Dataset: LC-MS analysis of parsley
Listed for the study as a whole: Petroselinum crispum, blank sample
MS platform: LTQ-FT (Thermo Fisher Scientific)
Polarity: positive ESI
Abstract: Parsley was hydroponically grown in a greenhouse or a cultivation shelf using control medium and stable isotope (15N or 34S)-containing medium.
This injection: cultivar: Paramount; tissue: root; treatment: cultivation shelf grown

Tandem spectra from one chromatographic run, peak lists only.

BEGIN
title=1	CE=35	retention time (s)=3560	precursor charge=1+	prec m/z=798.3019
m/z,intensity %
575.2955,4
576.3461,10
592.2093,4
593.1895,9
594.2613,15
649.3167,4
650.4103,16
651.3521,67
667.5131,13
668.3171,63
669.4015,100
722.3289,5
723.4656,14
780.2733,70
END

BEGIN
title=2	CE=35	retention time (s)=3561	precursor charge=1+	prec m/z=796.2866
m/z,intensity %
574.2371,6
592.2906,16
649.3552,26
667.3013,100
721.3834,5
778.4995,4
END

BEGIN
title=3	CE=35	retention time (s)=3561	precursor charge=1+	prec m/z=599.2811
m/z,intensity %
273.2928,5
348.2377,5
419.3068,13
420.3141,4
451.3154,56
452.3126,14
469.2640,17
505.3162,10
523.3503,5
548.2927,12
549.3145,4
562.3517,6
580.3016,100
581.3422,28
END

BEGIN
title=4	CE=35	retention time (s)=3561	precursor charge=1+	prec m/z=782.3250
m/z,intensity %
286.1566,8
343.1122,15
361.1929,22
473.2685,19
490.2715,22
491.3013,14
617.3921,62
635.3933,75
652.8138,7
653.5098,36
720.4570,13
746.5394,7
763.6924,10
764.3936,100
END

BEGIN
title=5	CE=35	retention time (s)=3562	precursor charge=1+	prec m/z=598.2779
m/z,intensity %
273.2237,5
274.1441,5
348.2386,5
419.3030,14
451.3597,72
452.4447,16
469.2509,17
505.2802,10
523.3226,6
548.3175,12
562.3036,7
566.2690,5
580.2906,100
581.3802,33
END

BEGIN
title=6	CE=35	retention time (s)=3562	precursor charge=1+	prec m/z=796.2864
m/z,intensity %
574.2415,5
592.3166,16
649.3469,25
667.3155,100
721.3671,5
778.4015,4
END

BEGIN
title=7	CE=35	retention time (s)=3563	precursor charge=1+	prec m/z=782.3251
m/z,intensity %
286.2052,8
343.2753,13
361.1737,20
404.3214,7
473.3286,13
490.3239,16
491.3482,6
617.3854,49
635.2789,69
653.2868,29
707.3314,5
720.4682,10
746.4194,7
764.3782,100
END

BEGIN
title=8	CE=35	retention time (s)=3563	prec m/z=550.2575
m/z,intensity %
372.3245,100
END

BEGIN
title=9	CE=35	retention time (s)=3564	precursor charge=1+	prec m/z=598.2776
m/z,intensity %
273.1974,4
274.1142,5
348.2430,6
402.4047,4
419.2438,14
433.2411,4
451.3434,70
469.2712,14
505.2697,11
523.3248,5
548.3299,12
562.3491,7
566.1433,3
580.2994,100
END

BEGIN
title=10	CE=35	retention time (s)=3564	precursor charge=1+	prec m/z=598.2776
m/z,intensity %
273.2955,4
274.1974,6
419.2493,12
420.3083,4
451.3625,66
452.3312,15
469.2446,15
505.2455,10
523.3536,6
548.3364,12
562.4361,6
566.2322,4
580.2963,100
581.3356,30
END

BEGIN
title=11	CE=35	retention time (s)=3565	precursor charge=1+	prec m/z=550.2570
m/z,intensity %
372.3220,100
END

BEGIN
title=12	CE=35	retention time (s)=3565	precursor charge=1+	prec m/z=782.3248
m/z,intensity %
286.0515,7
325.0689,6
343.1614,9
361.1454,23
404.4550,8
473.3580,13
490.2576,17
491.3290,10
617.3802,55
635.3618,64
653.3763,40
720.5604,11
746.4436,6
764.3873,100
END

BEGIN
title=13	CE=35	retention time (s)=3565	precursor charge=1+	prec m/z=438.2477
m/z,intensity %
263.1397,3
292.2700,81
302.2804,7
320.2914,5
363.7871,6
391.2167,4
392.3517,6
419.4927,8
420.3527,100
428.4524,6
END

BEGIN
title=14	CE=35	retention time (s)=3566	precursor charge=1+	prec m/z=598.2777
m/z,intensity %
273.2870,4
274.1630,4
348.3106,5
402.3734,4
419.2939,17
437.3236,4
451.3542,76
469.2881,14
505.3599,9
523.4161,5
548.3860,13
562.2853,8
566.3640,4
580.2648,100
END

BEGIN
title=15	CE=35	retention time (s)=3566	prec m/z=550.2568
m/z,intensity %
372.3237,100
END

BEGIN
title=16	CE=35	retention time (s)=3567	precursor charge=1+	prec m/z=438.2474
m/z,intensity %
245.1755,3
274.3282,5
292.2102,83
302.2241,6
320.2315,5
363.8464,4
372.8693,3
391.1871,4
392.3893,7
419.3943,5
420.3203,100
428.5132,6
END

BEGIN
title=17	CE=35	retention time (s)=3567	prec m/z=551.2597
m/z,intensity %
372.3079,100
373.3292,31
END

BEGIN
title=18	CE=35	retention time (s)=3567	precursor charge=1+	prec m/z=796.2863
m/z,intensity %
574.1701,5
575.2025,3
592.2853,12
593.2909,6
649.3195,18
650.3226,12
667.3130,100
668.3242,39
721.2518,5
778.3836,6
END

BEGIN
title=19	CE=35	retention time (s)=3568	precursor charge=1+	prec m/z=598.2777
m/z,intensity %
273.1977,5
274.1638,4
291.2417,3
348.2891,5
419.2596,17
433.4078,4
451.3458,76
469.2432,15
505.2979,10
523.3990,5
548.3064,13
562.3964,7
580.2668,100
END

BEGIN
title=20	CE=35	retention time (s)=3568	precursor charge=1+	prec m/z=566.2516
m/z,intensity %
179.0659,4
271.1701,4
274.0619,14
308.1508,3
419.2657,100
437.1994,15
491.2641,7
547.6762,3
548.3904,15
END

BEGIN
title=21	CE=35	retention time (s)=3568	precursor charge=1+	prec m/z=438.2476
m/z,intensity %
245.2375,3
263.1819,4
274.3073,4
292.3104,84
302.3030,7
320.2970,5
391.2218,3
392.3367,5
420.2872,100
END

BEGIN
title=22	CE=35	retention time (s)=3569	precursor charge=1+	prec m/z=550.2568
m/z,intensity %
372.3309,100
373.2971,27
END

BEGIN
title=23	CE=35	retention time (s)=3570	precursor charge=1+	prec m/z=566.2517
m/z,intensity %
179.0811,5
271.2477,5
272.1788,3
274.1826,14
419.2905,100
437.2879,15
491.3959,8
548.4492,17
END

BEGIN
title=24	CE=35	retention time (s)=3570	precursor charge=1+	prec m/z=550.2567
m/z,intensity %
372.3083,100
373.2879,37
END

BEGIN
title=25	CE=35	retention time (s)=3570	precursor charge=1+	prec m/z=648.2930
m/z,intensity %
263.2151,3
275.1995,4
317.1592,6
373.1443,8
444.2277,7
501.3470,12
519.2427,100
548.2737,3
573.4288,30
629.3774,3
630.4734,14
END

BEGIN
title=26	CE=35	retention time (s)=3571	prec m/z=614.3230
m/z,intensity %
467.4420,3
485.2387,3
564.4332,4
581.3806,3
582.3846,4
595.3669,100
596.4221,56
END

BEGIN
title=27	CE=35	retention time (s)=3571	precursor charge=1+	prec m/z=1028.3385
m/z,intensity %
334.0783,8
409.1953,9
520.3127,6
538.2375,6
589.2570,7
607.2963,30
641.3407,12
736.3384,8
863.4309,53
881.4966,66
899.3430,39
966.5115,17
992.5293,8
1010.4158,100
END

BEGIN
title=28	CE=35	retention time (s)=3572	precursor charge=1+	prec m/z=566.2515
m/z,intensity %
178.9636,5
271.1116,4
272.1683,3
274.0858,15
419.2568,100
436.5245,5
437.2997,18
491.2498,7
548.3315,17
END

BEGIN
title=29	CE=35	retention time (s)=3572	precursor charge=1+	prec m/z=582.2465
m/z,intensity %
274.1946,9
306.0983,8
324.0738,7
350.1758,5
417.2409,3
435.2737,100
436.3091,25
453.1630,24
454.2770,4
507.3232,13
508.3244,4
538.3541,7
564.3730,16
565.3251,6
END

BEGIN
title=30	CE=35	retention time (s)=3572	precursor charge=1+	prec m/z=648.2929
m/z,intensity %
263.1169,4
275.1772,4
317.2570,6
373.1229,8
388.1984,3
444.1071,6
501.3757,12
519.2586,100
573.4011,25
630.3796,10
END

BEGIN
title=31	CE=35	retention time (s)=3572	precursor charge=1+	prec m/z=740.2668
m/z,intensity %
415.3255,12
433.3106,21
575.3513,10
576.3311,8
593.2971,100
594.3207,65
611.2946,49
612.3256,27
647.2271,10
665.4086,19
666.4620,13
704.4171,9
722.3519,96
723.3596,60
END

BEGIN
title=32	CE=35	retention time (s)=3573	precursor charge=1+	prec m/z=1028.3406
m/z,intensity %
334.1689,8
409.2570,9
473.1743,5
532.2234,5
538.3415,8
589.3312,5
607.3518,47
736.3695,12
863.3807,61
881.3040,50
899.3698,41
966.5844,15
992.3279,7
1010.4448,100
END

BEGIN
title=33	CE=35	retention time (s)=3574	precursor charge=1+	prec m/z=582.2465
m/z,intensity %
274.2416,8
306.1143,7
324.1088,8
350.2076,5
417.3133,3
435.2918,100
436.2734,23
453.1738,23
454.2331,4
507.3330,13
508.3520,4
538.3147,8
564.3065,17
565.3923,7
END

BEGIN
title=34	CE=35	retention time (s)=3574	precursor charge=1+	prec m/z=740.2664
m/z,intensity %
415.1681,12
433.3005,23
434.2665,7
490.3112,8
575.3785,10
576.3843,8
593.3412,90
594.3345,46
611.3011,52
612.4330,27
647.3712,14
665.3371,17
722.2259,100
723.2973,53
END

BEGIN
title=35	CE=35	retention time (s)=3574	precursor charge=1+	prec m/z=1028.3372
m/z,intensity %
333.9923,7
532.2987,5
538.2563,7
589.4411,6
607.3655,28
641.2230,10
736.4209,13
863.4473,38
881.4154,55
899.4669,29
953.2417,5
966.5371,11
992.4971,6
1010.4954,100
END

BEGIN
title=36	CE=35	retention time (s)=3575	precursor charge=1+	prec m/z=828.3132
m/z,intensity %
564.4638,3
592.2019,20
624.3273,5
649.3270,12
667.3264,45
681.4941,11
699.3614,54
721.3542,12
753.4770,8
765.2708,3
778.3931,4
796.3301,100
810.4905,9
END

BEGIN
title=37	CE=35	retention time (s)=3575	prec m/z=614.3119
m/z,intensity %
435.3056,3
467.3189,4
485.1400,5
564.4252,6
581.3204,5
582.3461,4
595.3957,100
596.3803,49
END

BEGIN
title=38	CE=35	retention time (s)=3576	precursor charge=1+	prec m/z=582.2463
m/z,intensity %
274.2353,5
306.0823,12
324.1666,7
350.2178,4
417.2558,4
435.2722,100
453.2444,19
507.2809,13
538.3469,8
564.2701,19
END

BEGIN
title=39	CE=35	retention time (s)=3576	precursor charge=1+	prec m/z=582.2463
m/z,intensity %
274.1054,10
306.1035,7
324.0449,6
350.1874,4
417.3550,4
435.2591,100
436.3367,26
453.1577,25
454.2785,5
507.3217,15
508.3513,4
538.2976,11
564.3209,18
565.3525,8
END

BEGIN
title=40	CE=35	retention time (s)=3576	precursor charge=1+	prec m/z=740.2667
m/z,intensity %
433.2443,34
434.3090,10
575.3029,10
576.3664,7
593.3077,100
594.3468,68
611.3090,55
612.3497,38
647.3175,9
648.3151,8
665.3457,19
666.3908,8
722.3631,97
723.3856,65
END

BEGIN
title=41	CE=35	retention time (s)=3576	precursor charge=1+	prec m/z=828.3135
m/z,intensity %
564.2117,3
574.3505,5
592.2858,24
624.2905,6
649.5084,11
667.3502,57
681.3572,13
699.3822,43
721.4581,11
753.4013,8
778.4885,7
796.4346,100
809.7765,6
810.6700,7
END

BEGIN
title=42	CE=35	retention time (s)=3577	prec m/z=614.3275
m/z,intensity %
467.3677,8
485.0926,3
564.3831,13
581.5053,4
582.4326,4
595.4460,100
596.3604,51
597.3665,5
END

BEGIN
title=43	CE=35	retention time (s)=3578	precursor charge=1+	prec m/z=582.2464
m/z,intensity %
274.1067,7
299.1862,3
306.0848,12
324.1064,12
350.2197,6
417.3339,3
435.2935,100
453.2968,21
507.3060,14
538.3487,11
563.5894,4
564.3504,21
END

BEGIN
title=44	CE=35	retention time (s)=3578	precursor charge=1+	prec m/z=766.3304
m/z,intensity %
345.2127,22
379.2166,11
404.3645,10
473.3466,15
474.2712,20
491.4088,16
601.3433,78
602.4714,12
619.3440,97
637.3412,24
704.5688,12
730.4058,12
747.7072,11
748.4238,100
END

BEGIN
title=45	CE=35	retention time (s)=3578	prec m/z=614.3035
m/z,intensity %
435.1780,6
467.3459,11
485.0876,4
564.3265,15
581.4246,6
582.3574,9
595.3852,100
596.3647,56
END

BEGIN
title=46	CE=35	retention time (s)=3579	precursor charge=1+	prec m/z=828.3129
m/z,intensity %
592.4339,22
649.3743,9
667.4003,64
681.3179,13
699.3675,38
721.3939,8
753.5407,5
778.4823,3
796.4130,100
810.5296,7
END

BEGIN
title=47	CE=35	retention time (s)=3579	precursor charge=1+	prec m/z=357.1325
m/z,intensity %
307.0843,5
309.1516,4
321.1969,90
327.1783,18
339.1697,100
END

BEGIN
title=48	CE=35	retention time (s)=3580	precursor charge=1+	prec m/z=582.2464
m/z,intensity %
177.0451,3
274.1540,6
299.1389,4
306.0829,15
308.2365,4
324.0128,12
350.2501,5
417.2849,4
435.2795,100
453.1578,27
507.3279,15
538.3434,12
563.7117,5
564.3444,19
END

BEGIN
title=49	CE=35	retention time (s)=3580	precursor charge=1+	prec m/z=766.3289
m/z,intensity %
327.2520,7
345.1223,20
362.1456,7
379.2355,7
404.2435,6
473.3195,15
474.3691,17
491.3894,10
601.3286,71
602.3879,10
619.3578,64
637.2306,16
704.5676,10
748.4296,100
END

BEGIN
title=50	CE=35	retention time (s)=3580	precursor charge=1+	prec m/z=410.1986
m/z,intensity %
153.0944,12
166.0296,10
184.0992,10
226.1673,10
229.9598,24
237.1861,24
248.2967,18
250.1846,31
336.2700,12
350.2525,16
378.2180,14
382.2977,100
391.3148,23
392.3575,13
END

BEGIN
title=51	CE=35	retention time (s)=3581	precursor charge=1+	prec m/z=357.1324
m/z,intensity %
307.1786,5
309.2815,4
321.1813,83
327.1826,19
339.1324,100
END

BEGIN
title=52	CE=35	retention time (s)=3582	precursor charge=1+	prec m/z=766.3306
m/z,intensity %
276.0502,9
327.3762,7
345.2387,13
379.2909,9
404.2005,6
473.3657,14
474.2726,14
491.4130,10
601.3445,64
602.3493,15
619.3416,88
637.2798,29
704.5048,12
748.3337,100
END

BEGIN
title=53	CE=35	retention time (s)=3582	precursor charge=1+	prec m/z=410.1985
m/z,intensity %
153.1501,15
184.0035,11
226.1865,15
229.8998,33
237.2760,25
248.2814,20
250.2288,31
289.2772,11
294.3221,10
350.1904,15
378.2946,17
382.3150,100
391.3256,16
392.2737,19
END

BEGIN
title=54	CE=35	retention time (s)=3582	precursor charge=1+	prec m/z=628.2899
m/z,intensity %
596.2510,100
609.3892,4
610.3000,4
END

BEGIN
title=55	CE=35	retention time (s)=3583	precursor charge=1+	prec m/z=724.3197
m/z,intensity %
417.2911,65
492.5718,15
566.5267,22
576.5762,33
577.3553,19
595.4254,100
662.4182,15
663.4524,37
664.3616,23
670.6805,16
676.0018,26
688.6375,17
705.6578,62
706.5478,83
END

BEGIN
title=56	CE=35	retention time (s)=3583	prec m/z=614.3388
m/z,intensity %
435.3800,5
467.3593,27
485.2615,7
564.3138,16
578.2698,3
581.5640,3
582.4471,9
595.3936,65
596.3135,100
597.0361,6
605.1362,3
END

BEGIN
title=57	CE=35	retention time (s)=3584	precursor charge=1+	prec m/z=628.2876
m/z,intensity %
467.2592,6
595.7767,9
596.4262,100
609.3685,4
610.4749,5
END

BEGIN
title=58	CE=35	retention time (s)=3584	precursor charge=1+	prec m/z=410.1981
m/z,intensity %
153.1116,18
166.0404,12
226.1016,17
230.1666,25
248.1461,19
250.2532,29
289.3423,12
291.1721,12
332.3838,13
350.2456,18
378.3271,23
382.2938,100
391.2455,25
392.3150,26
END

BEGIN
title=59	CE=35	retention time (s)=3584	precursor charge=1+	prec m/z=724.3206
m/z,intensity %
417.1476,77
449.3071,18
467.4296,13
492.2192,10
520.2117,8
548.4396,8
566.3727,45
595.1930,100
649.4639,21
662.9880,14
664.4082,13
688.4558,25
701.4210,9
706.3267,62
END

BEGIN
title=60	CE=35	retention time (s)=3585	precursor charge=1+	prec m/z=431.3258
m/z,intensity %
142.0874,100
372.3178,29
386.3908,8
413.2709,7
END
